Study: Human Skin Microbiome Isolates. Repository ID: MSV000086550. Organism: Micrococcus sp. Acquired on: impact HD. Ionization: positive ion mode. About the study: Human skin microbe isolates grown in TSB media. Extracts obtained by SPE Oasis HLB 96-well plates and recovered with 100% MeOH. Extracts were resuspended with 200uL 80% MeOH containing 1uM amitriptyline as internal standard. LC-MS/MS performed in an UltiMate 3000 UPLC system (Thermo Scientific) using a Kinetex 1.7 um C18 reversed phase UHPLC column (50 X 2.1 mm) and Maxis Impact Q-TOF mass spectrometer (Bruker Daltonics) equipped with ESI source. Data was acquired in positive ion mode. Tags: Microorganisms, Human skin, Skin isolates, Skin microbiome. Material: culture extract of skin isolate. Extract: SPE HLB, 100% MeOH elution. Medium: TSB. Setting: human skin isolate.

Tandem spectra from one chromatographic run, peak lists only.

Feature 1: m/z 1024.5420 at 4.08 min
539.2842  999
392.2100  816
652.3698  701
295.1517  637
583.3213  551
245.0970  452
511.2889  422
653.3748  301
540.2872  286
314.1745  213
373.1635  200
455.2608  195
780.4293  186
827.4335  180

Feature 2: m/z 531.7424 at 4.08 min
229.1353  999
531.7413  874
467.2182  524
395.6846  437
467.7202  378
418.6916  348
155.0549  312
340.6614  231
396.1859  227
368.6610  225
70.0272  215
433.1837  214
183.1278  205
523.2283  184

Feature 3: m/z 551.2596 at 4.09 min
280.1303  999
308.1266  287
281.1334  237
244.1121  122
264.0976  79
185.0485  77
309.1299  76
213.0465  74
147.0495  50

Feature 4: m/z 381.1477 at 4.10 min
105.0009  999
231.1070  180
381.1462  179
209.0972  156
146.0083  131
304.1067  105
106.0041  93
280.1292  58
237.0922  48
186.0794  41
163.0370  41

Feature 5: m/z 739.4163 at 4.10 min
229.1361  999
301.1161  705
273.1204  674
398.1746  322
183.1264  238
644.0112  155
302.1180  139
407.1968  133
230.1390  126
211.1242  119
274.1225  114
439.2853  104
70.0261  100
399.1790  94

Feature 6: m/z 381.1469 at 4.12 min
105.0009  999
231.1053  178
209.0959  112
381.1466  107
106.0045  100
304.1060  96
146.0088  88
224.0619  87
185.0492  74
77.0009  51
213.0456  50
280.1297  50
237.0925  45

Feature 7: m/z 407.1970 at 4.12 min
407.1963  999
351.1307  139
352.1350  41
211.1226  40
244.0261  27
197.1074  23
405.2469  21
245.1154  17
70.0257  17
405.2202  17
169.1100  16
116.0379  16
120.0504  15
308.1061  14

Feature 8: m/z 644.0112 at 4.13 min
229.1365  999
531.2756  872
116.0384  501
417.2054  437
183.1263  430
641.2990  325
70.0269  313
280.1297  256
532.2828  250
267.1186  248
461.2670  230
326.1960  224
644.0062  222
495.2527  221

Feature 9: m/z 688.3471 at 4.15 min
335.1393  999
363.1360  417
183.1265  409
211.1240  336
336.1416  242
326.1962  161
364.1396  110
268.0561  100
460.1931  93
229.1365  90
116.0401  73
184.1306  48
240.0589  47
212.1278  44

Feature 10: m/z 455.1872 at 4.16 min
280.1300  999
296.0896  388
185.0482  344
213.0462  274
281.1335  224
212.0615  129
167.0360  110
297.0926  97
195.0340  72
214.0494  61
324.0848  57
186.0511  50
308.1273  49

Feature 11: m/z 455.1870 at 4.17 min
280.1302  999
185.0485  333
213.0462  324
296.0891  293
281.1334  215
167.0363  152
212.0616  82
297.0921  80
195.0329  75
308.1265  50
214.0488  48
186.0519  41
324.0862  40

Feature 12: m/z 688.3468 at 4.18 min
335.1395  999
363.1356  410
183.1268  408
211.1246  353
336.1417  208
326.1967  164
268.0567  113
229.1360  110
460.1934  107
364.1391  104
116.0395  63
184.1291  56
70.0264  48
212.1266  41
